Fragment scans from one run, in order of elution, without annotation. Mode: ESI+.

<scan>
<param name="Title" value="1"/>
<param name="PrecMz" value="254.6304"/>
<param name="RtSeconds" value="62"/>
<mzs>227.1143 253.1204 237.1223 209.0998 166.0582 84.0449 141.0669 192.0984 111.0781 137.0690 209.1323 251.1464 156.0491 223.1703 120.0817 136.0761 171.1191 208.0875</mzs>
<intensities>100 46 39 37 33 23 21 20 19 18 18 18 17 17 16 16 15 15</intensities>
</scan>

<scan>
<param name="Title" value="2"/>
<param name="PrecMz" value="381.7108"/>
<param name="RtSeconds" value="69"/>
<mzs>380.1937 136.0772 156.0754 215.1403 110.0689 129.1007 239.1541 119.0506 292.1315 197.1283 205.0950 373.1964 111.0759 261.1333 175.1202 173.0932 244.1669 235.1155</mzs>
<intensities>100 55 45 28 17 17 17 13 13 12 12 11 10 10 9 9 8 8</intensities>
</scan>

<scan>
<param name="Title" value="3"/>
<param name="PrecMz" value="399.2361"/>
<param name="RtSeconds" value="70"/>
<mzs>399.2353 205.0987 188.0714 175.1212 158.0934 187.1031 197.1278 271.1701 159.0943 215.1395 206.0985 198.1364 340.1946 148.0620 189.0756 285.1377 169.1350 382.2007</mzs>
<intensities>100 25 17 7 6 5 4 4 3 3 3 3 2 2 2 2 2 2</intensities>
</scan>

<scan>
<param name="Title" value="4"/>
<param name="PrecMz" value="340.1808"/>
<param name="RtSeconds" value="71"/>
<mzs>244.1283 266.1229 227.1043 147.0769 245.1300 323.1345 249.0979 188.0734 110.0743 305.1271 288.1084 226.1254 130.0488 260.1132 289.1221 110.0582 241.0879 186.0888</mzs>
<intensities>100 22 22 17 17 14 13 12 11 11 11 9 8 7 7 6 6 6</intensities>
</scan>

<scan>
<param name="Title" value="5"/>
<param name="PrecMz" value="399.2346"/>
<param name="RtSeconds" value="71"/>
<mzs>399.2357 205.0981 188.0721 197.1316 175.1196 158.0962 159.0932 206.0910 187.1105 225.1185 189.0717 363.1541 116.0738 357.2067 170.0639 271.1835 285.1567 189.1254</mzs>
<intensities>100 20 18 10 9 6 5 4 3 3 3 3 3 3 2 2 2 2</intensities>
</scan>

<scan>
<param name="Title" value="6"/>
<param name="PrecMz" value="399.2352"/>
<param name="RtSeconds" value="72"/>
<mzs>399.2343 188.0725 205.0975 158.0943 206.1008 197.1298 175.1174 187.1099 230.1049 156.1161 189.0755 229.1188 312.1939 235.0983 254.1530 116.0652 255.1335 357.2171</mzs>
<intensities>100 19 16 6 5 3 3 3 2 2 2 2 1 1 1 1 1 1</intensities>
</scan>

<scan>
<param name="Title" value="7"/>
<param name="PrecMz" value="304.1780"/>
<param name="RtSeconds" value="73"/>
<mzs>304.1765 245.1301 217.1332 246.1321 188.0722 200.1047 287.1419 172.1161 205.0988 244.1367 159.0964 259.1593 275.1623 286.1389 185.0887</mzs>
<intensities>100 62 7 7 6 6 6 5 4 3 3 3 3 3 2</intensities>
</scan>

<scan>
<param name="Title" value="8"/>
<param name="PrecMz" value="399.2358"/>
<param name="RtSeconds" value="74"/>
<mzs>399.2346 205.0968 188.0701 197.1299 158.0920 175.1178 235.0938 229.1236 206.1020 225.1296 383.1729 213.1261 173.0904 155.0809 382.2126 300.1322 230.1097 242.1240</mzs>
<intensities>100 15 13 10 8 6 4 4 3 3 2 2 2 2 2 2 2 2</intensities>
</scan>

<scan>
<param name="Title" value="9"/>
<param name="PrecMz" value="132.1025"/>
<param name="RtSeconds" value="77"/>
<mzs>132.1038 86.0953 116.0773 104.1143</mzs>
<intensities>100 32 5 4</intensities>
</scan>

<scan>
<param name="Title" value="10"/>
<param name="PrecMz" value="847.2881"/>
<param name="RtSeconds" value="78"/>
<mzs>847.2812 808.0013 244.1281 345.1480 474.1859 603.2377 749.3139 328.1237 586.2139 411.1689 457.1803 198.0860 229.1520 241.0808 604.2537 439.1494 456.1612 475.2081</mzs>
<intensities>100 33 23 18 15 13 13 12 10 9 9 8 8 8 8 8 7 7</intensities>
</scan>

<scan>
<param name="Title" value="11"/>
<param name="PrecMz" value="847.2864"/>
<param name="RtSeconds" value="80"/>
<mzs>847.2879 808.0033 328.1112 474.1878 276.1315 749.3043 244.1319 345.1541 258.1110 603.2426 259.1044 282.1113 147.0789 241.0855 120.0835 310.0962 475.1879 701.2092</mzs>
<intensities>100 21 14 13 13 12 12 11 9 8 7 6 6 6 6 6 6 6</intensities>
</scan>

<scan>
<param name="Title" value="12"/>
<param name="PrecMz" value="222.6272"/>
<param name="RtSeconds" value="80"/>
<mzs>173.1297 130.0489 135.0461 213.0819 137.1154 199.1098 184.0949 201.1252 207.1422 88.0367 119.0760 186.1847 196.1424 115.0902 173.0791 165.0500 115.0441 174.1320</mzs>
<intensities>100 67 21 17 16 16 15 14 14 13 13 12 11 11 11 9 9 9</intensities>
</scan>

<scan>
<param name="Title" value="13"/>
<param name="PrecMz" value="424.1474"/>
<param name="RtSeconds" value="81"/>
<mzs>147.0771 120.0827 183.1140 241.0757 276.1346 244.1314 345.1576 249.1448 130.0506 310.1026 165.1001 102.0580 101.0692 223.1041 229.1203 181.0569 244.1624 328.1145</mzs>
<intensities>100 44 31 30 27 25 24 22 21 16 16 15 15 14 14 14 14 13</intensities>
</scan>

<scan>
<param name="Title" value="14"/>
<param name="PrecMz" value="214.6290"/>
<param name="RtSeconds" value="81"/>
<mzs>185.1314 130.0464 115.0890 195.0733 131.0547 132.0071 103.0513 84.0436 201.1232 213.0890 102.0579 157.1346 162.1124 199.1747 181.0872 157.1180 168.0992 197.0397</mzs>
<intensities>100 72 44 27 22 21 20 19 19 18 18 18 17 16 15 14 14 14</intensities>
</scan>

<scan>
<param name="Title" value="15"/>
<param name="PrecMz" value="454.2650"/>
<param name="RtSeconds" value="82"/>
<mzs>454.2644 215.1396 244.1304 180.0787 229.1159 240.1376 211.1069 229.1585 169.1317 228.1362 147.0763 129.1050 245.1297 227.1017 337.1859 436.2222 452.2259 183.1133</mzs>
<intensities>100 81 77 25 16 16 15 14 11 9 9 9 9 8 7 7 7 6</intensities>
</scan>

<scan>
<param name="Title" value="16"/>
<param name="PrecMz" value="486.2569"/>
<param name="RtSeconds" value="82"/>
<mzs>486.2540 245.1135 244.1266 484.2175 229.1544 239.1076 261.0924 129.1037 229.1199 130.0868 286.1799 211.1077 226.1607 240.1433 260.1936 286.1351 244.1634 181.0565</mzs>
<intensities>100 26 19 17 15 14 14 13 10 10 9 8 7 7 6 6 6 5</intensities>
</scan>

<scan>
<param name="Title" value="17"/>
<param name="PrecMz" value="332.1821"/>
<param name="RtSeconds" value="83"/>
<mzs>187.1076 203.1343 185.1289 173.0944 116.0703 243.1313 187.1419 213.1611 229.0981 189.0773 86.0966 230.0560 130.0673 215.0907 212.1390 106.0507 160.0521 175.0775</mzs>
<intensities>100 80 76 68 67 63 62 59 57 54 52 52 49 49 48 47 46 44</intensities>
</scan>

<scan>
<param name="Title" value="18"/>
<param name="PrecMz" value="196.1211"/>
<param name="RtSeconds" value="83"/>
<mzs>120.0833 196.1195 169.1304 137.0512 129.1031 130.0759 84.0806 98.0599 121.0829 177.1017 169.1509 122.0890 129.0862 103.0581 180.0962 124.1173 98.9537 164.0833</mzs>
<intensities>100 20 14 12 9 9 9 8 8 8 8 8 7 7 7 6 6 6</intensities>
</scan>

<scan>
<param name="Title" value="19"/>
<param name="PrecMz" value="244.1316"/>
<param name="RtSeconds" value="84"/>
<mzs>175.1168 147.1164 189.0847 217.1280 181.0969 120.0651 129.1072 130.0876 217.1040 211.1513 130.0555 130.1047 168.0321 215.1362 88.0341 147.0804 113.0947 198.1251</mzs>
<intensities>100 95 76 70 62 58 58 57 57 53 50 50 44 44 42 42 39 38</intensities>
</scan>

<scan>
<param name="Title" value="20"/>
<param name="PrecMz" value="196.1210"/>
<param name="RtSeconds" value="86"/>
<mzs>120.0812 120.0498 147.1183 124.1165 104.0676 101.0729 130.0903 163.1336 156.9639 179.1086 173.0912 121.0871 154.0668</mzs>
<intensities>100 16 15 15 14 13 12 12 9 8 8 6 5</intensities>
</scan>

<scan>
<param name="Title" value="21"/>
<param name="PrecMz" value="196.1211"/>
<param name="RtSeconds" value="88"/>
<mzs>120.0819 101.1082 169.1236 179.0763 147.1122 129.1012 120.0539 103.0547 150.0543 129.1160 151.0728 194.0903 157.0942</mzs>
<intensities>100 27 26 22 21 15 14 13 13 13 11 10 7</intensities>
</scan>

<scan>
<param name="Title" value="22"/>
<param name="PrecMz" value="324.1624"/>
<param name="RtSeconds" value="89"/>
<mzs>272.1366 229.1557 301.1614 213.0899 255.1112 210.0893 183.1529 273.1453 166.0651 230.1643 174.1384 183.1321 306.1374 134.0417 195.0748 150.0583 184.1368 286.1606</mzs>
<intensities>100 24 21 12 9 8 8 8 7 7 6 6 5 5 4 4 4 4</intensities>
</scan>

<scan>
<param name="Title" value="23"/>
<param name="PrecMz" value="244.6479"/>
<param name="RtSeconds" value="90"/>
<mzs>229.1183 217.1348 120.0815 147.1119 183.1491 129.1034 104.0521 226.1512 226.1259 130.0890 243.1379 209.1201 118.0860 183.1128 130.0510 201.1096 229.0583 171.1414</mzs>
<intensities>100 97 54 54 49 48 46 32 31 30 25 24 23 21 19 18 17 16</intensities>
</scan>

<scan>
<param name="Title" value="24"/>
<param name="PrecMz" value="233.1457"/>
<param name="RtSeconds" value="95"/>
<mzs>110.0664 166.0620 223.1594 178.1345 216.1407 169.1391 136.0924 106.0498 116.0623 219.0916 187.1282 164.1253 215.1297 162.1086 167.0643 211.1418 189.0682 111.0575</mzs>
<intensities>100 96 75 58 45 40 38 36 36 35 34 32 32 31 31 29 29 27</intensities>
</scan>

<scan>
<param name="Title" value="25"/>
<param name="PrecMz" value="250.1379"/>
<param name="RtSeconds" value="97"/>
<mzs>120.0829 219.1515 156.0776 235.1189 247.1493 110.0707 120.0626 86.0947 169.1312 129.0997 230.1177 236.1204 169.0997 187.0859 179.0846 162.1072 104.0574 122.0869</mzs>
<intensities>100 68 59 30 17 15 15 14 11 10 10 10 9 9 8 8 7 7</intensities>
</scan>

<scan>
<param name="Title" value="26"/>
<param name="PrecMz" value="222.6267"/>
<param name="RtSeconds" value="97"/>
<mzs>173.1290 130.0470 115.0871 84.0415 201.1075 166.1237 199.0972 199.1115 129.1120 147.1165 215.1379 120.0826 199.0701 102.0575 137.1366 185.1460 167.0846 174.0743</mzs>
<intensities>100 55 31 25 20 17 12 10 8 8 8 7 6 6 6 6 6 5</intensities>
</scan>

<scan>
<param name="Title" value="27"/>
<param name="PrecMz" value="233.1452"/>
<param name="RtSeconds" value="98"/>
<mzs>166.0654 110.0730 120.0851 223.1565 207.1075 216.1210 185.1629 220.1391 119.0867 130.0710 166.0431 178.1312 162.0928 166.0181 186.1708 168.1377 190.0845 156.0711</mzs>
<intensities>100 80 37 28 26 22 19 19 17 17 16 16 15 14 14 14 13 13</intensities>
</scan>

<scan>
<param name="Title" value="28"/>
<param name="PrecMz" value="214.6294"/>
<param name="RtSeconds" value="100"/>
<mzs>130.0506 115.0876 84.0440 157.1328 185.1278 166.1237 183.1488 168.1064 197.1246 147.0732 158.1286 186.1323 140.1362 152.1131 85.0502 213.1205 170.0521 84.0229</mzs>
<intensities>100 97 48 46 43 26 23 22 17 15 14 14 13 13 11 10 10 10</intensities>
</scan>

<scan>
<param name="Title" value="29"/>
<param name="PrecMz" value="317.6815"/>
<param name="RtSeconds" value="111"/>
<mzs>244.1267 136.0766 129.1028 292.1658 147.0738 244.1637 227.1004 256.1726 119.0498 317.6852 110.0717 147.0475 120.0838 309.1778 275.1411 300.1696 293.1695 181.1021</mzs>
<intensities>100 88 69 39 32 29 28 28 28 23 21 20 19 17 17 16 15 15</intensities>
</scan>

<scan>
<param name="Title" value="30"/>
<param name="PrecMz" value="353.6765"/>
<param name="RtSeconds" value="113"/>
<mzs>175.0902 203.0858 260.1970 127.0869 147.1129 104.0526 245.0784 177.0862 130.0869 353.6751 233.0990 176.0938 352.1526 263.1003 201.1212 261.0912 188.0744 227.0668</mzs>
<intensities>100 43 37 31 21 13 12 11 11 9 9 9 9 7 7 6 6 6</intensities>
</scan>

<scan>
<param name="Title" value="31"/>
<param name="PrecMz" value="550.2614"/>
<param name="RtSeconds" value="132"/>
<mzs>550.2581 234.1110 215.1406 227.1141 110.0737 173.1310 532.2474 548.3066 547.3083 201.1235 347.1929 455.2090 229.1561 401.2353 244.1347 216.1401 415.2001 217.1156</mzs>
<intensities>100 69 58 45 35 31 28 28 24 21 20 18 16 15 14 14 13 13</intensities>
</scan>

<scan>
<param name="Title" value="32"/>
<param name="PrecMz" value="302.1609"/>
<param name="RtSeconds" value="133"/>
<mzs>185.1316 244.1273 302.1579 116.0726 86.0984 130.0483 227.1034 283.1051 254.1500 197.1296 102.0496 211.1476 169.1262 213.0875 196.0905 233.1281 157.1422 256.1619</mzs>
<intensities>100 88 80 57 54 53 49 47 42 36 34 34 33 32 31 30 29 29</intensities>
</scan>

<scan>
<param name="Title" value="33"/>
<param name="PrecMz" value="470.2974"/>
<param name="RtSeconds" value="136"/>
<mzs>470.2961 229.1000 181.0995 244.1289 183.1475 245.1114 211.1458 197.1313 357.2068 243.1333 213.1212 189.1022 468.2209 230.1033 187.1087 261.1596 243.1153 324.2264</mzs>
<intensities>100 60 49 29 29 21 20 12 11 10 8 8 7 7 7 7 7 6</intensities>
</scan>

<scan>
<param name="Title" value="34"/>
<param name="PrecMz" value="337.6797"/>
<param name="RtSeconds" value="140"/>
<mzs>244.1297 143.1189 171.1134 233.1281 245.1317 227.1065 144.1203 261.1130 172.1121 147.0714 261.0882 136.0795 229.1595 268.1573</mzs>
<intensities>100 82 46 21 12 10 9 7 6 5 4 4 4 4</intensities>
</scan>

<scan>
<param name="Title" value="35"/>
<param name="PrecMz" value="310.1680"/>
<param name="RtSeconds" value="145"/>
<mzs>104.0538 244.1649 217.1360 251.1190 310.1641 147.1122 129.1028 226.1570 245.1290 105.0534 300.1714 130.0893 147.0771 245.1714 246.1311 195.1158 120.0798 279.1175</mzs>
<intensities>100 95 20 18 15 12 11 9 8 8 8 8 8 8 8 7 7 7</intensities>
</scan>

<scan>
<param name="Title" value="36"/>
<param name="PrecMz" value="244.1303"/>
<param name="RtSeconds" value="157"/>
<mzs>147.0813 209.0689 182.1224 211.1445 102.0527 136.0761 226.1478 167.0515</mzs>
<intensities>100 88 85 71 68 66 66 17</intensities>
</scan>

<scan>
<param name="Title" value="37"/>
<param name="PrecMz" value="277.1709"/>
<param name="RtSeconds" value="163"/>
<mzs>86.0986 229.1500 212.1044 220.1375 235.0896 87.0572 259.0483 267.1034 240.0874 230.1097 230.1646 246.1356 132.0987 167.0811 197.0923 184.1103 227.0498 195.0775</mzs>
<intensities>100 63 40 39 29 29 28 28 26 25 24 23 22 21 21 20 20 20</intensities>
</scan>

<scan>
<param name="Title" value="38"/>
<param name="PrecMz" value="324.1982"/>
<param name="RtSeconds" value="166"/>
<mzs>116.0716 209.1037 322.1878 244.1307 181.1040 279.1445 261.1322 211.1422 192.0730 185.1612 251.1512 183.1489 182.0805 166.0607</mzs>
<intensities>100 47 30 28 10 9 8 8 7 7 6 6 5 4</intensities>
</scan>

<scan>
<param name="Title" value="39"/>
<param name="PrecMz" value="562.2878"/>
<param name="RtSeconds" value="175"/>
<mzs>187.1077 229.1555 562.2841 328.2218 334.1776 560.3121 230.1570 183.1502 208.0977 120.0820 376.1909 298.2109 211.1434 188.1098 217.1241 235.1062 201.1236 205.0979</mzs>
<intensities>100 100 55 22 18 14 13 12 10 9 9 7 6 5 5 5 5 5</intensities>
</scan>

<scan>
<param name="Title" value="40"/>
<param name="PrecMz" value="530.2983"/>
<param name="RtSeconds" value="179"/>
<mzs>530.3002 229.1549 286.1797 215.1397 244.1304 217.1338 383.2273 245.1315 230.1613 155.0813 211.1445 225.0685 228.1770 528.3370 528.2710 302.1530 413.2369 230.1122</mzs>
<intensities>100 58 28 18 15 12 11 10 10 9 9 8 8 7 7 7 7 6</intensities>
</scan>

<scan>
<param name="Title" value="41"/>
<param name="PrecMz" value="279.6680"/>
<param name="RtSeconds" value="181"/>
<mzs>120.0819 166.0883 171.1490 199.1454 263.1383 121.0856 200.1480 183.1310 169.1302 172.1509 197.1257 182.1154 167.1166 195.1132 181.1048 263.1039 86.0982 167.0899</mzs>
<intensities>100 64 44 36 24 14 13 13 12 12 11 8 8 7 7 6 6 5</intensities>
</scan>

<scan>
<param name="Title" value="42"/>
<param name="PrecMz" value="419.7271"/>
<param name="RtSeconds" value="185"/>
<mzs>230.1138 365.2191 231.1192 183.1496 245.1310 217.1327 213.0871 240.1674 337.2247 252.1362</mzs>
<intensities>100 14 13 12 10 9 9 6 6 5</intensities>
</scan>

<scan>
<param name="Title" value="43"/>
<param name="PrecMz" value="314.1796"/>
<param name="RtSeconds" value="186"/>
<mzs>245.1276 217.1273 218.1382 120.0827 155.0830 246.1337 86.0965 302.1490 229.1604 230.1651 201.1330 246.1082 132.0952 252.1754 226.0915 245.0873 217.0868 303.1203</mzs>
<intensities>100 80 33 25 22 22 18 16 13 13 13 11 10 10 10 9 8 8</intensities>
</scan>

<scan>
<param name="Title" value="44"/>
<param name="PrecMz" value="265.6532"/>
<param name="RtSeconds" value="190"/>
<mzs>127.0884 155.0822 256.1442 132.1031 217.1282 86.0991 120.0851 229.1467 86.0855 115.0826 245.1293 261.1599 156.0898 220.1363 172.1143 252.1304 138.0446 220.0471</mzs>
<intensities>100 96 43 39 29 29 26 18 17 16 16 13 12 12 12 11 11 11</intensities>
</scan>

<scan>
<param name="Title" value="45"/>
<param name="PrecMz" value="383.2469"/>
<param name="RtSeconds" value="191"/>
<mzs>244.1297 185.1662 213.1607 147.0763 245.1313 310.2114 169.1360 211.1445 326.2508 197.1273 227.1040 86.0983 186.1705</mzs>
<intensities>100 33 30 11 11 11 10 8 8 7 6 6 5</intensities>
</scan>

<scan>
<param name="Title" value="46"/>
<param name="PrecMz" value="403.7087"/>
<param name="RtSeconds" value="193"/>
<mzs>245.1127 116.0711 120.0574 328.1873 233.1409 120.0772 349.1986 219.1475 229.1541 223.0754 289.1570 402.1786 217.1355 255.1223 314.1447 366.1896 188.0737 320.2060</mzs>
<intensities>100 69 35 32 30 30 30 27 27 24 24 24 23 23 22 22 22 20</intensities>
</scan>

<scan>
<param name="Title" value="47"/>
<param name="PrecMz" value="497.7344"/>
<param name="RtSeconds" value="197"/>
<mzs>116.0719 230.0806 217.1247 117.0770 230.1124 233.1264 136.0788 185.0518 261.1312 359.1293 215.1438 341.1149 120.0823 247.1041 245.1216 376.1730 211.1447 229.1609</mzs>
<intensities>100 15 13 13 13 12 10 9 9 8 7 7 7 6 6 5 5 5</intensities>
</scan>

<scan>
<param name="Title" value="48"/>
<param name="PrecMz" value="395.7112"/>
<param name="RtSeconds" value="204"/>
<mzs>229.1550 116.0692 230.1594 261.1234 245.1258 237.1329 217.1285 183.1474 286.1760 120.0790 350.2179 383.2243 169.1405 326.1990 136.0752 91.0557 351.2034 376.1947</mzs>
<intensities>100 28 18 18 16 15 14 12 12 12 10 9 9 9 9 9 9 8</intensities>
</scan>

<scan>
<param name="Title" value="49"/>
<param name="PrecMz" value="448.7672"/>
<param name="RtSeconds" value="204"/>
<mzs>116.0717 171.1484 199.1479 226.1192 229.1624 245.1295 250.1212 342.1872 227.1057 217.1310 183.1559 117.0748 162.0858 230.1138 185.1646 320.1669 285.1203 343.1830</mzs>
<intensities>100 56 28 28 24 21 21 18 15 13 13 13 12 12 12 11 11 11</intensities>
</scan>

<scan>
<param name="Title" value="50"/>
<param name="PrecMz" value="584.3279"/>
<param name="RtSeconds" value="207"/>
<mzs>467.2538 230.1131 244.1307 183.1463 584.3253 229.1498 354.1530 197.1273 116.0720 217.1193 213.0852 468.2578 326.2020 214.1139 336.1216 231.1734 337.2354 245.1190</mzs>
<intensities>100 95 63 57 53 47 45 45 44 42 41 39 35 32 31 30 27 26</intensities>
</scan>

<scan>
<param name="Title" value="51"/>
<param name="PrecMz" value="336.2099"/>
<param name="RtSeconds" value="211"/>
<mzs>120.0809 132.1029 171.1503 199.1454 195.1145 86.0968 217.1321 296.1980 279.1705 245.1309 314.1845 294.1813 121.0881 197.1315 167.1185 297.1970 168.1212 126.0552</mzs>
<intensities>100 92 59 40 30 26 24 19 13 11 10 10 8 8 7 7 6 6</intensities>
</scan>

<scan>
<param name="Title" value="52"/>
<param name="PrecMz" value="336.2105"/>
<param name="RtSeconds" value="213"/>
<mzs>132.1026 171.1496 120.0817 199.1442 217.1349 86.0983 314.1899 296.1974 195.1073 197.1294 263.1392 245.1170 279.1718 130.0667 121.0852 318.1284 183.1213 195.0700</mzs>
<intensities>100 57 53 32 23 20 16 14 12 12 12 11 11 10 9 8 8 8</intensities>
</scan>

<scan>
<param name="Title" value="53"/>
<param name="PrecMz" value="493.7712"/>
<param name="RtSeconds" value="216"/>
<mzs>116.0713 229.1540 217.1295 235.1454 383.2276 263.1331 245.1278 199.1424 337.2175 399.2113 365.2211 171.1484 183.1511 117.0727 261.1210 400.1899 362.2030 323.2107</mzs>
<intensities>100 64 41 37 28 28 26 25 22 21 17 15 14 12 12 11 11 10</intensities>
</scan>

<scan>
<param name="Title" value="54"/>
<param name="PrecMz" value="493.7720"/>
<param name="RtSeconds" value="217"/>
<mzs>116.0705 229.1551 263.1424 235.1479 217.1320 183.1519 337.2285 117.0731 245.1307 169.1327 229.1271 211.1426 252.1371 365.2057 118.0773 132.1000 480.2761 156.0830</mzs>
<intensities>100 39 26 25 15 13 11 11 9 8 8 8 8 6 6 6 6 5</intensities>
</scan>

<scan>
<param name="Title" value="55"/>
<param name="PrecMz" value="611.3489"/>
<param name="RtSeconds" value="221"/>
<mzs>245.1155 174.0667 287.1498 230.1114 229.1545 395.2571 116.0704 246.1224 583.3044 259.1551 342.1901 211.1470 185.1670 260.1591 342.2231 120.0863 217.1292 247.1206</mzs>
<intensities>100 60 59 55 30 29 26 23 18 18 17 17 15 15 15 14 12 12</intensities>
</scan>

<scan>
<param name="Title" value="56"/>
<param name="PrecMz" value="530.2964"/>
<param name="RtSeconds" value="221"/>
<mzs>229.1564 530.3000 215.1395 226.1207 230.1545 116.0715 86.0940 325.1848 120.0825 185.1665 244.1288 326.1798 110.0725 213.1641 326.2057 253.1423 195.1074 270.1768</mzs>
<intensities>100 50 39 16 15 14 14 12 12 11 10 10 9 7 7 7 7 6</intensities>
</scan>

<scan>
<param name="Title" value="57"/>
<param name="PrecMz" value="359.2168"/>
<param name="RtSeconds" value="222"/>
<mzs>116.0731 229.1569 166.0629 86.0959 263.1676 179.0754 237.0995 211.1416 175.1074 284.1486 316.2003 241.0976 110.0727 214.0580 179.1144 229.1234 241.0772 255.1763</mzs>
<intensities>100 46 42 35 30 23 22 20 19 18 18 17 17 16 16 16 15 15</intensities>
</scan>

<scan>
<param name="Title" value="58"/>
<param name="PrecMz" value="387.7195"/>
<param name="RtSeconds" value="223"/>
<mzs>229.1537 197.1296 302.1637 285.1389 228.1158 337.1218 257.1284 259.1283 200.1209 229.1086 339.1765 120.0667 219.1667 237.1992 266.1527 326.2021 184.1086 86.0911</mzs>
<intensities>100 19 18 14 13 11 10 10 9 9 8 8 7 7 7 7 7 7</intensities>
</scan>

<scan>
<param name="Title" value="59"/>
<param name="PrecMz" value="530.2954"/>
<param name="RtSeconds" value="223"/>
<mzs>229.1548 530.2883 244.1337 116.0720 215.1382 230.1553 213.1611 226.1182 127.0903 183.1523 246.1217 217.1348 216.1456 245.0993 279.1361 399.2077 155.0838 169.1361</mzs>
<intensities>100 37 21 21 21 18 16 12 12 11 11 9 9 9 9 8 8 8</intensities>
</scan>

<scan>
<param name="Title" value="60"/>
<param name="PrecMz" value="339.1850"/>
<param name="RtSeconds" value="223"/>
<mzs>212.1186 116.0713 325.2059 213.1269 185.1091 229.1513 183.0979 325.1689 212.8400 223.0779 211.1019 86.0984 165.1065 197.1015 281.1885 186.1135 212.0598 195.0960</mzs>
<intensities>100 71 45 22 17 15 14 13 9 9 8 8 8 8 8 7 7 7</intensities>
</scan>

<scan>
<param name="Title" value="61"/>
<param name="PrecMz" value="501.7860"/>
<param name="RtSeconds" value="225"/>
<mzs>229.1555 383.2281 116.0751 286.1741 376.2235 213.1545 185.1638 230.1572 86.0990 245.1281 119.0511 227.1039 251.1488 223.1608 183.1524 284.1263 310.2183 223.1431</mzs>
<intensities>100 35 23 18 15 15 14 11 10 10 8 8 8 7 7 6 6 6</intensities>
</scan>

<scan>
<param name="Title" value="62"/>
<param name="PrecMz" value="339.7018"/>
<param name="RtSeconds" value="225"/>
<mzs>116.0726 212.1190 185.1085 213.1261 325.2028 117.0733 212.0589 223.0893 186.1091 282.0793 86.0982 192.1130 201.0621 206.0863 336.1569 202.2047 325.1566 197.1094</mzs>
<intensities>100 93 34 27 25 15 15 14 14 13 10 10 10 9 8 8 8 8</intensities>
</scan>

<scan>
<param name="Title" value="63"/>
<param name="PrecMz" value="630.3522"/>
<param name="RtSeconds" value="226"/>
<mzs>229.1540 275.1151 326.2063 513.2468 183.1490 303.1070 211.1454 628.3008 245.1179 400.1610 327.2113 514.2515 187.1070 230.1137 116.0710 215.1081 628.3544 261.1471</mzs>
<intensities>100 36 32 28 21 20 19 17 13 12 11 11 10 9 9 9 9 8</intensities>
</scan>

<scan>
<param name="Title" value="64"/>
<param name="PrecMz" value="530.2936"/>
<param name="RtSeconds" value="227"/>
<mzs>229.1560 116.0711 169.1381 230.1575 169.0692 244.1249 342.1993 184.1049 120.0793 136.0797 344.1812 127.0831 200.1362 251.1426 214.1186 271.1865 245.1218 185.0934</mzs>
<intensities>100 14 12 10 10 8 7 7 7 7 7 6 6 6 6 6 6 6</intensities>
</scan>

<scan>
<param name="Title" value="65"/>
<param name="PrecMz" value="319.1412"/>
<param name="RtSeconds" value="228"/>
<mzs>319.1391 277.1306 231.1260 278.1404 163.0648 232.1214 186.1025 277.0754 233.1484 146.0326 172.0733 233.1055 277.2377 203.1304 154.1040 234.1485 287.1648 198.1218</mzs>
<intensities>100 38 22 9 4 4 4 3 3 3 2 2 2 2 2 2 2 2</intensities>
</scan>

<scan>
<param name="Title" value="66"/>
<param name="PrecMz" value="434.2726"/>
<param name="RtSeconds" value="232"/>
<mzs>296.1965 197.1293 132.1039 169.1356 395.2625 342.1799 86.0950 294.1778 297.2004 245.1274 209.1119 320.1468 196.1245 279.1757 395.2226 243.1401 118.0907 305.1486</mzs>
<intensities>100 92 71 49 39 31 29 29 29 26 22 22 21 20 20 19 18 18</intensities>
</scan>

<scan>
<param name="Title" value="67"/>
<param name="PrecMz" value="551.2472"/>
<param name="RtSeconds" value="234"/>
<mzs>551.2512 229.1545 245.1227 230.1102 326.2007 244.1257 438.1564 215.1334 420.1429 213.1556 116.0665 342.1843 327.2209 533.2145 183.1483 337.2151 360.2005 226.1279</mzs>
<intensities>100 83 77 60 53 49 49 43 34 34 32 32 30 30 30 30 28 28</intensities>
</scan>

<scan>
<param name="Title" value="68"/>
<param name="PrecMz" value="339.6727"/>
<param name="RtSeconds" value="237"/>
<mzs>116.0706 325.1359 258.0670 326.1524 231.1228 257.0844 243.1364 197.0442 108.0543 184.0573 233.1210 240.0438 86.1023 183.1435 283.1270 309.1688 106.0353 213.0401</mzs>
<intensities>100 90 58 44 37 37 26 24 21 21 21 21 21 20 20 18 18 17</intensities>
</scan>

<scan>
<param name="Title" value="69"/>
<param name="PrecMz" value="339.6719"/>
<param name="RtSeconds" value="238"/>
<mzs>325.1436 258.0601 116.0732 283.0921 308.1334 240.0508 259.0703 326.1418 225.0426 183.1436 86.0991 212.0547 245.0874 257.0508 204.1366 322.1161 292.1497 229.1610</mzs>
<intensities>100 72 55 38 27 25 25 24 22 21 20 19 18 18 17 17 16 16</intensities>
</scan>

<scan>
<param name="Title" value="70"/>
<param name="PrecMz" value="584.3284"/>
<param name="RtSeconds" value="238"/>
<mzs>344.1825 244.1297 229.1569 217.1327 342.1780 360.1950 361.1854 584.3354 455.2616 116.0732 263.1369 326.2056 345.1787 230.1159 114.0935 241.1580 185.1657 199.1113</mzs>
<intensities>100 46 41 37 35 34 32 32 29 27 27 25 24 23 23 22 22 21</intensities>
</scan>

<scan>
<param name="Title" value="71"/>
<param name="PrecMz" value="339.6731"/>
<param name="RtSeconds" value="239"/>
<mzs>325.1415 116.0683 258.0638 251.1525 259.0667 240.0469 326.1396 104.0519 276.1567 117.0702 184.1309 193.1454 230.1081 235.1463 265.1890 265.0282 268.0589 181.1313</mzs>
<intensities>100 77 15 14 14 13 13 12 12 10 10 10 10 10 10 9 9 8</intensities>
</scan>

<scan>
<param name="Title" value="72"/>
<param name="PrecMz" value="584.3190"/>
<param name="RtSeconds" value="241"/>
<mzs>326.2087 231.1256 259.1181 469.2589 211.1468 356.1671 116.0719 327.2093 184.1491 584.3190 183.1496 360.1952 344.1851 342.1867 354.1617 118.0898 183.0907 246.1115</mzs>
<intensities>100 86 63 52 47 38 27 24 23 21 20 19 17 16 16 16 15 15</intensities>
</scan>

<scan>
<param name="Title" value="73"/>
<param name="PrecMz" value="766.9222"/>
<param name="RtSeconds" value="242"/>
<mzs>344.1817 508.2752 607.3412 583.3257 409.2101 608.3527 227.1071 381.2097 310.1444 345.1770 245.1285 410.2228 480.2778 229.1194 584.3337 382.2192 583.2771 197.1291</mzs>
<intensities>100 61 57 51 48 40 34 30 29 21 19 18 14 14 13 13 12 12</intensities>
</scan>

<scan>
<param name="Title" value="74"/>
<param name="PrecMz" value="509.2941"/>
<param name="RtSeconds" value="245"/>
<mzs>281.1496 394.2365 116.0710 229.1568 395.2391 366.2438 326.2092 342.1827 110.0682 395.2122 396.2182 282.1531 509.2879 202.1365 245.1120 171.1137 255.1557 283.1179</mzs>
<intensities>100 68 28 27 15 14 14 12 12 10 10 9 8 8 8 8 8 7</intensities>
</scan>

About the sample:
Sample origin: Staphylococcus epidermidis
Mass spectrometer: maXis
Preparation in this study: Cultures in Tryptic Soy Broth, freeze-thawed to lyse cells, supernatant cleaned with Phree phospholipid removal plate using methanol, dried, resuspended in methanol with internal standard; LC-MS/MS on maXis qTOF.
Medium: Tryptic Soy Broth
Extract: methanol
Material: bacterial culture supernatant extract
Setting: healthy human skin isolate
Title: Staphylococcus healthy skin isolates
Accession: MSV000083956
